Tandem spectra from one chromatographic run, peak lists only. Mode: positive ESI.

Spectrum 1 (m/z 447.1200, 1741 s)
{148.991, 11}
{149.045, 38}
{151.042, 13}
{167.000, 16}
{341.016, 12}
{342.020, 14}
{343.015, 69}
{359.028, 16}
{360.026, 14}
{361.026, 100}

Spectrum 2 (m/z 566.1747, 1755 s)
{222.973, 26}
{281.075, 29}
{297.018, 26}
{298.989, 22}
{372.073, 12}
{461.085, 17}
{503.215, 17}
{520.458, 26}
{521.263, 100}
{548.321, 33}

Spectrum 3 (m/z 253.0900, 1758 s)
{109.104, 8}
{137.154, 7}
{169.074, 9}
{193.174, 18}
{194.983, 74}
{197.119, 7}
{211.012, 86}
{217.222, 28}
{235.140, 100}
{235.936, 7}

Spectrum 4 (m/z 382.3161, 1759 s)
{103.024, 100}
{175.055, 55}
{322.178, 4}
{323.273, 9}
{337.266, 28}
{364.291, 21}
{382.316, 10}

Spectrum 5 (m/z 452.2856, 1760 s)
{258.231, 9}
{389.318, 8}
{394.338, 5}
{406.726, 15}
{407.326, 100}
{415.916, 4}
{434.421, 52}
{435.264, 26}

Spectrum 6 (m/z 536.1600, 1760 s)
{149.045, 51}
{167.055, 10}
{221.084, 13}
{223.063, 11}
{281.051, 83}
{299.062, 100}
{341.018, 11}
{344.976, 15}
{359.028, 15}
{415.036, 58}

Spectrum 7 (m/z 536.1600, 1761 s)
{281.021, 20}
{503.156, 34}
{519.103, 100}

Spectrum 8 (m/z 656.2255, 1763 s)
{206.994, 7}
{222.978, 24}
{297.017, 5}
{355.026, 32}
{371.068, 100}
{445.078, 37}
{593.082, 19}

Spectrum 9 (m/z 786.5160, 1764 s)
{183.976, 32}
{601.556, 100}
{645.578, 16}
{698.710, 6}
{723.623, 6}
{726.593, 8}
{728.595, 8}
{743.490, 7}
{768.588, 22}
{769.553, 13}

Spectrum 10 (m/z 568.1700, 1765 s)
{283.035, 10}
{299.089, 11}
{301.012, 8}
{462.991, 9}
{505.319, 45}
{508.361, 9}
{510.561, 9}
{523.147, 100}
{550.373, 32}
{551.577, 12}

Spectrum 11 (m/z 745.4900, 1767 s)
{203.111, 6}
{219.095, 100}
{560.422, 5}
{672.321, 7}
{727.520, 29}
{728.462, 54}

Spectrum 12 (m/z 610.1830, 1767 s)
{149.045, 46}
{221.084, 53}
{239.095, 26}
{266.999, 21}
{281.051, 34}
{285.009, 100}
{299.061, 42}
{344.976, 14}
{355.069, 83}
{400.984, 28}

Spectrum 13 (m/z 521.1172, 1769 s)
{223.107, 37}
{281.061, 66}
{297.063, 20}
{299.025, 21}
{374.109, 16}
{461.473, 21}
{475.283, 22}
{476.420, 26}
{502.489, 48}
{503.381, 100}

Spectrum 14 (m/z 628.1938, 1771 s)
{223.092, 38}
{269.275, 10}
{341.284, 100}
{342.329, 27}
{355.116, 18}
{371.048, 80}
{445.153, 27}
{593.140, 47}
{609.380, 10}
{610.549, 16}

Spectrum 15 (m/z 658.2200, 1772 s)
{222.983, 25}
{225.078, 14}
{355.057, 18}
{357.058, 32}
{371.074, 54}
{372.058, 37}
{373.053, 100}
{446.166, 14}
{447.092, 42}
{595.014, 42}

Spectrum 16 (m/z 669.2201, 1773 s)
{194.989, 35}
{484.489, 79}
{571.632, 80}
{588.604, 38}
{605.568, 41}
{606.468, 83}
{609.289, 45}
{611.346, 58}
{650.838, 84}
{651.501, 100}

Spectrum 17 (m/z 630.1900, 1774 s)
{223.059, 56}
{342.274, 20}
{371.099, 45}
{372.167, 38}
{373.182, 100}
{447.213, 45}
{595.201, 49}
{611.557, 26}
{612.345, 79}
{613.301, 63}

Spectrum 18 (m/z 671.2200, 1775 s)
{551.592, 22}
{573.518, 63}
{585.483, 19}
{590.538, 28}
{608.385, 25}
{611.393, 27}
{613.536, 23}
{626.336, 22}
{653.459, 100}
{654.343, 37}

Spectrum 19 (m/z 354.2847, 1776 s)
{103.059, 100}
{175.085, 68}
{266.990, 13}
{309.179, 6}
{336.354, 9}
{337.243, 34}

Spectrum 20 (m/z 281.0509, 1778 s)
{105.023, 7}
{153.149, 7}
{221.117, 60}
{223.121, 10}
{235.030, 12}
{245.155, 20}
{246.227, 7}
{262.280, 7}
{263.153, 100}
{264.231, 12}

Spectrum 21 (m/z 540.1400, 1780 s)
{283.136, 5}
{459.527, 13}
{477.357, 89}
{480.429, 9}
{495.477, 50}
{504.387, 6}
{507.170, 32}
{521.539, 16}
{522.554, 49}
{523.220, 100}

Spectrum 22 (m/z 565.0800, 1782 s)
{371.003, 100}
{393.306, 5}
{476.965, 10}
{505.435, 10}
{507.218, 10}
{519.493, 9}
{529.695, 4}
{546.563, 15}
{547.412, 27}
{548.392, 8}

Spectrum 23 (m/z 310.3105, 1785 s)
{222.137, 25}
{237.282, 13}
{250.065, 17}
{252.161, 16}
{265.232, 35}
{268.979, 20}
{274.297, 13}
{275.272, 11}
{292.238, 78}
{293.183, 100}

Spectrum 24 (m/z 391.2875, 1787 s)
{71.090, 16}
{85.096, 6}
{113.063, 41}
{141.084, 6}
{148.958, 100}
{166.949, 21}
{233.066, 13}
{261.054, 51}
{279.104, 94}
{289.096, 11}

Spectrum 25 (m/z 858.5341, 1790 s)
{120.966, 16}
{184.073, 100}
{207.998, 91}
{465.236, 6}
{487.218, 7}
{651.533, 21}
{673.515, 36}
{770.477, 4}
{771.487, 66}

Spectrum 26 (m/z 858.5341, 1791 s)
{207.896, 11}
{651.656, 14}
{673.562, 100}
{691.542, 5}
{760.558, 5}
{770.702, 6}
{771.569, 87}
{822.597, 12}
{840.629, 50}

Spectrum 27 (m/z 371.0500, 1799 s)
{129.053, 9}
{146.997, 8}
{195.002, 27}
{241.171, 9}
{259.129, 24}
{294.980, 11}
{311.150, 14}
{328.999, 100}
{353.129, 28}
{355.084, 78}

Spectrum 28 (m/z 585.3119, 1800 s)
{194.958, 100}
{374.121, 23}
{511.384, 18}
{522.461, 38}
{525.341, 26}
{527.279, 43}
{540.013, 18}
{542.334, 15}
{567.334, 58}
{568.517, 16}

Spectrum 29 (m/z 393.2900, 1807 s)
{113.051, 37}
{114.143, 27}
{148.924, 86}
{149.913, 65}
{150.939, 53}
{155.020, 29}
{279.137, 21}
{280.093, 74}
{281.091, 100}
{375.262, 54}

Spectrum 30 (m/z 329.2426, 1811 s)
{175.000, 8}
{250.979, 41}
{252.934, 100}
{268.227, 11}
{269.204, 8}
{283.294, 5}
{284.230, 8}
{311.142, 30}
{312.245, 7}
{329.246, 50}

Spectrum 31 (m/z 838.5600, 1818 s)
{652.603, 5}
{653.608, 100}
{740.534, 12}
{820.628, 14}

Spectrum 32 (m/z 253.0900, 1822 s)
{59.052, 36}
{151.120, 8}
{193.040, 19}
{194.945, 71}
{197.181, 14}
{207.161, 13}
{211.000, 100}
{217.157, 22}
{225.106, 9}
{235.142, 89}

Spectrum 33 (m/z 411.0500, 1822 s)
{217.018, 100}
{329.243, 26}

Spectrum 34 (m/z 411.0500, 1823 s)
{216.904, 100}
{329.215, 15}
{355.140, 20}
{393.141, 6}

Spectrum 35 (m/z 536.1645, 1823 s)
{149.045, 60}
{167.055, 11}
{221.084, 13}
{223.063, 12}
{281.051, 80}
{299.062, 100}
{341.018, 12}
{344.976, 27}
{359.028, 16}
{415.036, 44}

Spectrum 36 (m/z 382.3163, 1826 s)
{103.075, 58}
{164.105, 4}
{323.225, 100}
{338.047, 4}
{341.236, 48}

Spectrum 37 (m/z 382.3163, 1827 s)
{103.058, 100}
{175.032, 46}
{322.263, 8}
{323.257, 62}
{337.130, 33}
{341.221, 32}
{364.261, 46}
{365.224, 11}

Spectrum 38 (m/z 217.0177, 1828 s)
{155.127, 60}
{156.106, 10}
{157.010, 100}
{157.902, 13}
{173.143, 56}
{175.046, 27}
{175.984, 86}
{189.161, 20}
{198.060, 10}
{199.104, 99}

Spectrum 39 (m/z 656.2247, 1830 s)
{206.978, 8}
{223.018, 23}
{297.046, 5}
{355.033, 31}
{371.082, 100}
{429.136, 4}
{445.102, 37}
{593.152, 37}

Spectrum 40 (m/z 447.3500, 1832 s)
{141.085, 65}
{149.011, 8}
{289.071, 100}
{307.194, 35}
{384.206, 9}
{387.243, 9}
{402.207, 29}
{429.352, 33}
{430.295, 8}
{431.130, 69}

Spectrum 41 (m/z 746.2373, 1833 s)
{184.077, 23}
{237.012, 78}
{355.081, 100}
{371.071, 95}
{429.144, 32}
{605.602, 23}
{647.535, 20}
{651.155, 28}
{683.182, 54}
{728.607, 49}

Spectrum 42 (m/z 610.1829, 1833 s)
{149.045, 17}
{221.084, 29}
{239.095, 12}
{281.051, 17}
{285.009, 27}
{299.062, 19}
{355.070, 100}
{400.984, 12}
{415.037, 10}
{418.995, 7}

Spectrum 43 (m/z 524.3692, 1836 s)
{184.010, 24}
{339.301, 9}
{461.365, 5}
{469.195, 4}
{479.420, 11}
{506.401, 100}
{507.469, 10}

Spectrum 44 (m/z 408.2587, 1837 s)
{97.134, 11}
{99.119, 17}
{278.203, 25}
{295.150, 13}
{329.189, 10}
{345.306, 41}
{348.265, 10}
{363.236, 100}
{390.308, 50}
{391.293, 13}

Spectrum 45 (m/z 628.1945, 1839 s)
{341.358, 100}
{342.305, 26}
{355.116, 12}
{371.134, 22}
{547.506, 15}
{564.565, 12}
{565.486, 21}
{583.495, 14}
{610.422, 22}
{611.379, 14}

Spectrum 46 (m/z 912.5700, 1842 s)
{385.255, 100}
{385.870, 5}
{509.208, 17}
{510.206, 12}
{867.496, 8}
{912.566, 36}

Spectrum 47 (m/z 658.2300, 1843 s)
{222.994, 24}
{354.988, 22}
{357.149, 42}
{371.088, 54}
{372.163, 39}
{373.045, 100}
{447.168, 49}
{595.189, 79}
{640.381, 31}
{641.544, 26}

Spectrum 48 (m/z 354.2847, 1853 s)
{103.049, 100}
{175.030, 70}
{267.058, 7}
{309.148, 6}
{336.168, 8}
{337.223, 34}

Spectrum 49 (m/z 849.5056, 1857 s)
{341.319, 12}
{383.190, 11}
{385.276, 100}
{440.406, 11}
{465.299, 11}
{576.708, 14}
{593.364, 11}
{762.707, 15}
{831.457, 76}
{832.739, 18}

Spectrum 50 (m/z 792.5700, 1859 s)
{605.599, 13}
{606.577, 17}
{607.619, 100}
{651.478, 6}
{774.549, 13}

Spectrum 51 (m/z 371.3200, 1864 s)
{128.955, 27}
{146.974, 24}
{195.019, 7}
{241.089, 32}
{259.121, 100}
{328.964, 29}
{353.093, 6}
{355.067, 17}

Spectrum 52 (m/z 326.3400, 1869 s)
{325.323, 1}
{325.986, 7}
{326.205, 1}
{326.223, 1}
{326.243, 1}
{326.260, 1}
{326.279, 1}
{326.341, 100}

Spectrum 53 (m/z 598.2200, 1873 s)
{371.108, 12}
{372.136, 9}
{373.118, 30}
{505.175, 6}
{520.137, 10}
{521.145, 100}

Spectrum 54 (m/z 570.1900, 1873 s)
{371.135, 7}
{373.085, 33}
{385.230, 7}
{521.116, 100}
{535.149, 4}
{552.404, 12}
{553.481, 12}

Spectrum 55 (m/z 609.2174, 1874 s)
{355.142, 29}
{414.346, 13}
{546.384, 17}
{551.356, 28}
{563.514, 24}
{564.486, 19}
{573.490, 13}
{590.557, 45}
{591.471, 100}
{592.489, 31}

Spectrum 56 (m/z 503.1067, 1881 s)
{149.045, 100}
{167.055, 20}
{221.084, 19}
{281.051, 61}
{299.062, 71}
{326.966, 15}
{341.018, 13}
{344.976, 47}
{359.029, 19}
{415.037, 29}

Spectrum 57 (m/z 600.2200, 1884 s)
{372.077, 4}
{373.066, 17}
{374.084, 9}
{375.052, 18}
{507.093, 5}
{522.168, 12}
{523.110, 100}

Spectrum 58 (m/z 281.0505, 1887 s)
{105.068, 5}
{207.072, 10}
{221.142, 11}
{223.094, 5}
{235.288, 10}
{239.234, 7}
{245.294, 21}
{253.032, 5}
{263.212, 100}
{264.263, 11}

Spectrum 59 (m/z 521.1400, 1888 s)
{281.042, 21}
{282.052, 13}
{283.038, 28}
{502.448, 18}
{503.487, 9}
{505.114, 100}

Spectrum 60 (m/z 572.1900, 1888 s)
{373.101, 17}
{375.210, 15}
{387.292, 6}
{491.533, 6}
{509.445, 12}
{512.562, 10}
{521.282, 6}
{523.173, 100}
{554.436, 18}
{555.406, 7}

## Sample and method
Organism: Mus musculus
MS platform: LTQ Orbitrap Velos
Material: lung
Method: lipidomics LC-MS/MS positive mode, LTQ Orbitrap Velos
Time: 7 days
Title: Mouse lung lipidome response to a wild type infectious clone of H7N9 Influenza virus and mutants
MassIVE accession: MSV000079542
